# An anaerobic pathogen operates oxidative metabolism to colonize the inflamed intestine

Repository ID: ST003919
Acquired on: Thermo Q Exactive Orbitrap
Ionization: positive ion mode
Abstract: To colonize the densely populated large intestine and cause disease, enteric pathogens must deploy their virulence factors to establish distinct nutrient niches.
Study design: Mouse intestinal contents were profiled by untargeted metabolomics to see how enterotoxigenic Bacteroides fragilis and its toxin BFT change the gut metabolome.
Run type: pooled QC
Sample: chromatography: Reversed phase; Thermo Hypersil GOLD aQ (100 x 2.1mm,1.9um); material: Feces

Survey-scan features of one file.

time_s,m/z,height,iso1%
28,76.039,4.3e5,-
28,82.538,3.8e5,-
29,141.959,1.2e6,-
29,90.526,7.2e5,-
30,141.959,1.4e6,-
30,134.081,8.6e5,-
30,82.538,4.1e5,-
30,83.061,4.8e5,-
31,134.081,8.3e5,-
31,99.055,4.7e5,-
32,134.081,8.1e5,-
32,82.538,3.7e5,-
33,83.061,4.5e5,-
34,134.081,8.4e5,-
34,141.959,1.2e6,-
34,83.061,4.6e5,-
34,98.512,1.6e6,-
34,158.003,3.4e5,-
34,76.039,4.1e5,-
35,141.959,1.3e6,3
35,90.526,7.2e5,-
36,83.061,5.0e5,-
36,76.039,3.9e5,-
36,106.086,9.5e5,-
36,82.538,3.8e5,-
36,134.081,8.5e5,-
36,76.039,4.5e5,-
36,82.538,4.0e5,-
37,141.959,1.3e6,-
37,83.061,5.0e5,11
37,89.507,4.8e5,-
37,90.526,6.2e5,-
38,113.964,1.1e6,-
38,90.526,7.8e5,-
39,90.526,6.6e5,-
39,162.998,3.9e5,-
40,113.964,1.1e6,-
40,134.081,8.3e5,-
40,83.061,5.0e5,-
40,99.055,4.4e5,-
41,82.538,3.7e5,-
41,158.003,3.2e5,-
42,99.055,4.4e5,-
42,90.526,7.4e5,-
43,76.039,4.4e5,-
43,82.538,3.8e5,-
43,141.959,1.2e6,-
44,82.538,3.6e5,-
44,134.081,8.5e5,-
44,90.526,6.9e5,-
44,141.959,1.2e6,-
45,99.055,4.0e5,-
46,82.538,3.7e5,-
46,83.061,4.8e5,-
46,257.247,3.9e5,20
46,285.279,3.7e5,20
46,141.959,1.3e6,-
46,134.081,8.0e5,-
47,82.538,3.5e5,-
47,83.061,5.4e5,6
47,99.055,4.4e5,-
48,89.507,5.0e5,-
49,112.112,1.0e6,-
49,83.061,5.2e5,-
50,180.780,7.2e5,28
50,270.666,7.7e5,28
50,263.658,5.9e5,23
50,176.108,5.8e5,22
51,341.150,4.5e5,-
53,168.025,2.5e6,-
53,138.108,2.4e6,-
53,112.112,2.1e6,-
53,152.111,2.0e6,20
53,206.619,1.3e6,-
53,259.213,1.0e6,-
53,173.626,1.0e6,-
53,171.100,1.0e6,-
53,199.611,9.7e5,-
53,275.208,9.5e5,-
53,308.218,9.1e5,-
53,160.181,8.2e5,-
53,202.191,8.0e5,-
53,186.634,7.4e5,-
53,187.642,6.5e5,-
53,184.003,6.0e5,-
53,73.586,5.8e5,-
53,147.162,5.5e5,-
53,188.631,5.4e5,-
53,126.999,5.3e5,-
53,180.621,4.1e5,-
53,284.172,3.9e5,-
53,110.020,3.6e5,-
53,207.111,3.4e5,-
53,101.950,3.3e5,-
54,94.547,2.4e6,-
54,124.041,2.1e6,-
54,142.590,1.9e6,-
54,72.081,1.7e6,-
54,156.593,1.6e6,-
54,195.621,1.4e6,30
54,97.991,1.3e6,-
54,92.043,1.3e6,-
54,92.523,8.4e5,-
54,103.050,8.4e5,-
54,156.014,8.1e5,-
54,151.028,7.9e5,-
54,145.010,7.7e5,-
54,117.959,7.7e5,-
54,185.023,7.4e5,-
54,111.519,7.1e5,-
54,89.108,6.7e5,-
54,219.984,6.6e5,-
54,215.127,6.5e5,-
54,258.990,6.5e5,-
54,91.505,6.4e5,-
54,398.906,6.4e5,-
54,256.957,6.1e5,-
54,142.977,6.0e5,-
54,143.597,6.0e5,-
54,224.176,5.9e5,-
54,276.948,5.5e5,-
54,311.972,5.0e5,-
54,369.924,4.9e5,-
54,216.134,4.3e5,-
54,209.624,4.3e5,-
54,165.051,4.2e5,-
54,75.029,3.8e5,-
54,274.140,3.6e5,-
54,71.531,3.5e5,-
54,202.137,3.4e5,-
54,140.996,3.3e5,-
54,216.951,2.7e6,-
54,184.986,2.6e6,-
54,218.984,2.4e6,-
54,91.028,2.3e6,-
54,200.973,2.1e6,-
54,116.962,2.0e6,-
54,129.594,1.8e6,-
54,190.979,1.8e6,-
54,353.947,1.6e6,-
54,72.028,1.4e6,-
54,92.541,1.4e6,-
54,89.545,1.3e6,-
54,118.035,1.3e6,-
54,75.032,1.2e6,-
54,182.962,1.2e6,-
54,105.003,1.1e6,-
54,423.955,1.1e6,-
54,192.976,1.0e6,-
54,111.020,9.4e5,-
54,309.974,9.4e5,-
54,283.026,9.3e5,-
54,202.629,8.9e5,-
54,282.006,8.8e5,-
54,71.530,8.7e5,-
54,263.933,8.6e5,-
54,91.014,8.2e5,-
54,424.956,8.0e5,-
54,166.114,7.7e5,-
54,304.959,7.7e5,-
54,119.014,7.3e5,-
54,166.618,6.6e5,-
54,73.028,6.4e5,-
54,202.971,6.4e5,-
54,198.603,6.1e5,-
54,181.988,5.8e5,-
54,220.981,5.6e5,-
54,84.035,5.5e5,-
54,286.958,5.4e5,-
54,140.028,5.1e5,-
54,218.948,5.1e5,-
54,265.930,5.0e5,-
54,181.624,4.9e5,-
54,154.098,4.9e5,-
54,260.010,4.8e5,-
54,330.930,4.7e5,-
54,87.994,4.7e5,-
54,136.008,4.6e5,-
54,400.939,4.0e5,-
54,284.926,3.7e5,-
54,138.609,3.6e5,-
55,102.970,2.7e6,-
55,84.038,2.6e6,-
55,115.964,2.1e6,-
55,248.160,2.1e6,-
55,151.950,1.9e6,-
55,141.959,1.9e6,-
55,280.993,1.8e6,-
55,139.527,1.7e6,-
55,299.964,1.7e6,-
55,275.171,1.7e6,-
55,113.964,1.7e6,-
55,91.006,1.6e6,-
55,140.962,1.5e6,-
55,98.512,1.5e6,-
55,82.541,1.4e6,-
55,100.510,1.3e6,-
55,89.507,1.3e6,-
55,109.579,1.3e6,-
55,214.918,1.3e6,-
